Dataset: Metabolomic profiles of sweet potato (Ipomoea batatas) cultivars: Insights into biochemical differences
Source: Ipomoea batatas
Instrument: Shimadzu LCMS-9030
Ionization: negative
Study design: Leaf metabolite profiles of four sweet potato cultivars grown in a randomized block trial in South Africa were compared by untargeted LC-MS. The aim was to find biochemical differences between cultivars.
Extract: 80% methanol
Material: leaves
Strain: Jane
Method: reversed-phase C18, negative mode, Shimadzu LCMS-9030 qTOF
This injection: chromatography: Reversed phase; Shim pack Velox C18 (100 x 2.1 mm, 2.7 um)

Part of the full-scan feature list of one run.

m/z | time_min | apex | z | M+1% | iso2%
707.4990 | 2.97 | 1.5e3 | - | - | -
708.4440 | 2.97 | 1.3e3 | - | - | -
707.7346 | 2.97 | 1.3e3 | - | - | -
707.8744 | 2.97 | 1.2e3 | - | - | -
541.1180 | 2.97 | 1.1e3 | - | - | -
751.1486 | 2.98 | 1.9e3 | - | - | -
391.0449 | 2.98 | 1.2e3 | - | - | -
707.5498 | 2.98 | 1.6e3 | - | - | -
707.8329 | 2.98 | 1.3e3 | - | - | -
707.4702 | 2.98 | 1.2e3 | - | - | -
413.0441 | 2.98 | 1.2e3 | - | - | -
353.9485 | 2.99 | 1.8e3 | - | - | -
353.6781 | 2.99 | 1.5e3 | - | - | -
708.1063 | 2.99 | 1.4e3 | - | - | -
709.3394 | 2.99 | 1.3e3 | - | - | -
708.4303 | 2.99 | 1.7e3 | 2 | 70 | -
707.7916 | 2.99 | 1.1e3 | - | - | -
533.1305 | 3.00 | 1.5e3 | - | - | -
709.3321 | 3.00 | 1.3e3 | - | - | -
708.4747 | 3.00 | 1.0e3 | - | - | -
353.6502 | 3.00 | 1.4e3 | - | - | -
708.0336 | 3.00 | 1.3e3 | 2 | 90 | -
354.7467 | 3.00 | 1.1e3 | - | - | -
709.3082 | 3.00 | 1.7e3 | - | - | -
707.8197 | 3.00 | 1.4e3 | - | - | -
707.9227 | 3.00 | 1.1e3 | - | - | -
707.9454 | 3.01 | 1.4e3 | - | - | -
708.1259 | 3.01 | 1.3e3 | - | - | -
730.3283 | 3.01 | 1.1e3 | - | - | -
707.9791 | 3.02 | 1.4e3 | - | - | -
353.9230 | 3.02 | 1.2e3 | - | - | -
708.5097 | 3.02 | 1.5e3 | - | - | -
708.4860 | 3.03 | 1.2e3 | - | - | -
353.9683 | 3.03 | 1.0e3 | - | - | -
353.0158 | 3.03 | 3.0e3 | - | - | -
707.8901 | 3.04 | 1.9e3 | - | - | -
353.3681 | 3.04 | 1.1e3 | - | - | -
453.0119 | 3.04 | 1.5e3 | - | - | -
707.6395 | 3.04 | 1.1e3 | - | - | -
708.0112 | 3.04 | 2.0e3 | - | - | -
707.5400 | 3.04 | 1.7e3 | - | - | -
353.4009 | 3.05 | 1.3e3 | - | - | -
531.1151 | 3.05 | 1.2e3 | - | - | -
708.6016 | 3.05 | 1.5e3 | - | - | -
353.6780 | 3.06 | 1.1e3 | - | - | -
709.0587 | 3.07 | 1.5e3 | - | - | -
707.7863 | 3.07 | 1.3e3 | - | - | -
708.0240 | 3.07 | 1.9e3 | - | - | -
708.1361 | 3.07 | 1.7e3 | - | - | -
353.3890 | 3.07 | 1.7e3 | - | - | -
707.6760 | 3.08 | 2.0e3 | - | - | -
353.0067 | 3.08 | 2.5e3 | - | - | -
709.0475 | 3.08 | 1.9e3 | - | - | -
709.3068 | 3.08 | 1.0e3 | - | - | -
708.4500 | 3.08 | 1.8e3 | - | - | -
353.7235 | 3.09 | 2.1e3 | - | - | -
707.5215 | 3.09 | 1.6e3 | - | - | -
389.0645 | 3.09 | 1.6e3 | - | - | -
465.0722 | 3.09 | 1.4e3 | - | - | -
707.9547 | 3.09 | 1.7e3 | - | - | -
191.1481 | 3.09 | 1.3e3 | - | - | -
353.6635 | 3.09 | 1.0e3 | - | - | -
355.1796 | 3.09 | 1.0e3 | - | - | -
709.0886 | 3.10 | 2.2e3 | - | - | -
708.0623 | 3.10 | 1.9e3 | - | - | -
193.0604 | 3.10 | 1.2e3 | - | - | -
708.0099 | 3.11 | 2.2e3 | - | - | -
729.3438 | 3.11 | 1.2e3 | - | - | -
708.9422 | 3.11 | 2.9e3 | - | - | -
708.4820 | 3.11 | 2.5e3 | - | - | -
707.7463 | 3.11 | 2.3e3 | - | - | -
354.0539 | 3.11 | 1.3e3 | - | - | -
353.6219 | 3.11 | 1.3e3 | - | - | -
353.9676 | 3.11 | 1.2e3 | - | - | -
729.3258 | 3.12 | 3.1e3 | - | - | -
354.4330 | 3.12 | 1.6e3 | - | - | -
730.3110 | 3.12 | 1.5e3 | - | - | -
707.9037 | 3.12 | 2.3e3 | - | - | -
708.3886 | 3.13 | 3.4e3 | - | - | -
708.4625 | 3.13 | 3.2e3 | - | - | -
709.3316 | 3.13 | 2.5e3 | - | - | -
353.2774 | 3.13 | 1.1e3 | - | - | -
708.4918 | 3.13 | 2.1e3 | - | - | -
353.4431 | 3.13 | 1.2e3 | - | - | -
353.5541 | 3.14 | 2.6e3 | - | - | -
352.9778 | 3.14 | 1.2e3 | - | - | -
354.6897 | 3.14 | 1.3e3 | - | - | -
708.6459 | 3.14 | 1.3e3 | - | - | -
354.0110 | 3.14 | 1.3e3 | - | - | -
709.6585 | 3.14 | 1.1e3 | - | - | -
354.6598 | 3.14 | 1.1e3 | - | - | -
745.1379 | 3.14 | 4.3e3 | - | - | -
708.3046 | 3.14 | 2.1e3 | - | - | -
353.7878 | 3.14 | 1.8e3 | - | - | -
354.8128 | 3.14 | 1.0e3 | - | - | -
354.4576 | 3.15 | 1.6e3 | - | - | -
729.3049 | 3.15 | 1.6e3 | - | - | -
730.3330 | 3.15 | 1.5e3 | - | - | -
708.7057 | 3.15 | 1.2e3 | - | - | -
354.7470 | 3.15 | 1.2e3 | - | - | -
709.5901 | 3.15 | 1.6e3 | - | - | -
453.0595 | 3.15 | 1.3e3 | - | - | -
353.4293 | 3.15 | 1.4e3 | - | - | -
709.7723 | 3.15 | 1.3e3 | - | - | -
708.9361 | 3.16 | 3.0e3 | - | - | -
353.9450 | 3.16 | 2.0e3 | 3 | 87 | -
707.6469 | 3.16 | 1.8e3 | - | - | -
367.0674 | 3.16 | 1.8e3 | - | - | -
709.4512 | 3.16 | 1.5e3 | - | - | -
353.9886 | 3.16 | 1.4e3 | - | - | -
709.0927 | 3.16 | 3.5e3 | 1 | 43 | 16
708.7680 | 3.16 | 3.3e3 | - | - | -
452.0634 | 3.16 | 2.7e3 | - | - | -
353.6787 | 3.16 | 2.1e3 | - | - | -
353.4157 | 3.16 | 1.6e3 | - | - | -
710.6882 | 3.16 | 1.3e3 | - | - | -
709.6244 | 3.16 | 1.3e3 | 2 | 115 | -
709.7944 | 3.16 | 1.2e3 | 3 | 127 | -
707.8452 | 3.17 | 2.7e3 | - | - | -
707.9918 | 3.17 | 2.4e3 | 3 | 190 | -
353.5261 | 3.17 | 1.8e3 | - | - | -
709.9930 | 3.17 | 1.6e3 | - | - | -
353.8139 | 3.17 | 1.3e3 | - | - | -
353.2886 | 3.17 | 1.2e3 | - | - | -
708.9025 | 3.17 | 2.6e3 | - | - | -
706.1732 | 3.17 | 2.3e3 | - | - | -
354.3019 | 3.17 | 2.0e3 | - | - | -
708.5514 | 3.17 | 1.9e3 | - | - | -
354.4106 | 3.17 | 1.7e3 | - | - | -
354.1863 | 3.17 | 1.6e3 | - | - | -
708.8034 | 3.18 | 2.5e3 | 2 | 81 | -
354.2548 | 3.18 | 1.6e3 | - | - | -
707.4138 | 3.18 | 1.3e3 | - | - | -
708.9593 | 3.18 | 3.2e3 | - | - | -
353.5782 | 3.18 | 2.5e3 | - | - | -
353.7246 | 3.18 | 2.3e3 | 3 | 45 | -
353.3048 | 3.18 | 2.0e3 | - | - | -
435.0702 | 3.18 | 4.0e3 | - | - | -
708.5181 | 3.18 | 2.0e3 | - | - | -
707.6103 | 3.18 | 1.8e3 | - | - | -
353.8975 | 3.18 | 1.3e3 | - | - | -
707.7788 | 3.19 | 2.9e3 | - | - | -
721.1630 | 3.19 | 1.7e3 | - | - | -
355.2053 | 3.19 | 1.6e3 | - | - | -
707.5807 | 3.19 | 1.2e3 | - | - | -
356.0981 | 3.19 | 3.1e3 | - | - | -
354.2083 | 3.19 | 2.9e3 | - | - | -
708.0796 | 3.19 | 2.6e3 | 2 | 68 | -
708.8663 | 3.19 | 2.3e3 | 2 | 112 | -
353.8331 | 3.19 | 2.2e3 | - | - | -
708.1390 | 3.19 | 2.0e3 | - | - | -
707.4903 | 3.19 | 1.8e3 | - | - | -
707.7098 | 3.19 | 1.7e3 | - | - | -
353.4852 | 3.19 | 2.4e3 | - | - | -
353.6993 | 3.19 | 2.3e3 | 3 | 77 | -
708.8347 | 3.19 | 2.0e3 | - | - | -
708.4291 | 3.19 | 1.8e3 | - | - | -
746.1409 | 3.19 | 1.7e3 | - | - | -
709.4079 | 3.19 | 1.7e3 | 2 | 64 | -
354.4837 | 3.19 | 1.5e3 | - | - | -
744.6312 | 3.19 | 1.4e3 | - | - | -
680.1388 | 3.19 | 1.3e3 | - | - | -
353.3303 | 3.20 | 2.2e3 | - | - | -
354.3894 | 3.20 | 1.7e3 | - | - | -
709.5590 | 3.20 | 1.5e3 | - | - | -
707.4308 | 3.20 | 1.2e3 | - | - | -
708.0599 | 3.20 | 1.1e3 | - | - | -
353.5096 | 3.20 | 2.3e3 | - | - | -
354.5137 | 3.20 | 1.5e3 | - | - | -
178.9950 | 3.20 | 1.1e3 | - | - | -
710.3131 | 3.20 | 1.1e3 | 3 | 75 | -
353.5971 | 3.21 | 2.7e3 | - | - | -
709.1207 | 3.21 | 2.5e3 | - | - | -
354.3442 | 3.21 | 2.5e3 | - | - | -
352.0769 | 3.21 | 1.3e3 | - | - | -
709.0251 | 3.21 | 2.8e3 | - | - | -
353.6575 | 3.21 | 2.5e3 | - | - | -
353.7660 | 3.21 | 2.4e3 | 1 | 30 | -
354.3255 | 3.21 | 2.0e3 | - | - | -
707.6826 | 3.21 | 2.0e3 | - | - | -
353.6220 | 3.21 | 1.5e3 | - | - | -
707.0925 | 3.21 | 1.4e3 | - | - | -
354.7197 | 3.21 | 1.2e3 | - | - | -
354.5404 | 3.21 | 1.2e3 | - | - | -
709.6997 | 3.21 | 1.1e3 | - | - | -
351.0724 | 3.21 | 3.0e3 | - | - | -
354.2315 | 3.21 | 2.1e3 | - | - | -
708.6774 | 3.21 | 1.5e3 | - | - | -
709.4925 | 3.21 | 1.4e3 | - | - | -
710.0557 | 3.21 | 1.3e3 | - | - | -
730.2881 | 3.22 | 1.2e3 | - | - | -
922.1815 | 3.22 | 1.1e3 | - | - | -
659.1608 | 3.22 | 2.3e3 | - | - | -
325.0932 | 3.22 | 1.6e3 | - | - | -
749.1548 | 3.22 | 1.3e3 | - | - | -
556.5921 | 3.22 | 1.2e3 | - | - | -
708.4454 | 3.22 | 3.7e3 | - | - | -
443.0836 | 3.22 | 2.7e3 | - | - | -
353.3891 | 3.22 | 2.4e3 | 3 | 83 | -
715.1703 | 3.22 | 1.2e3 | - | - | -
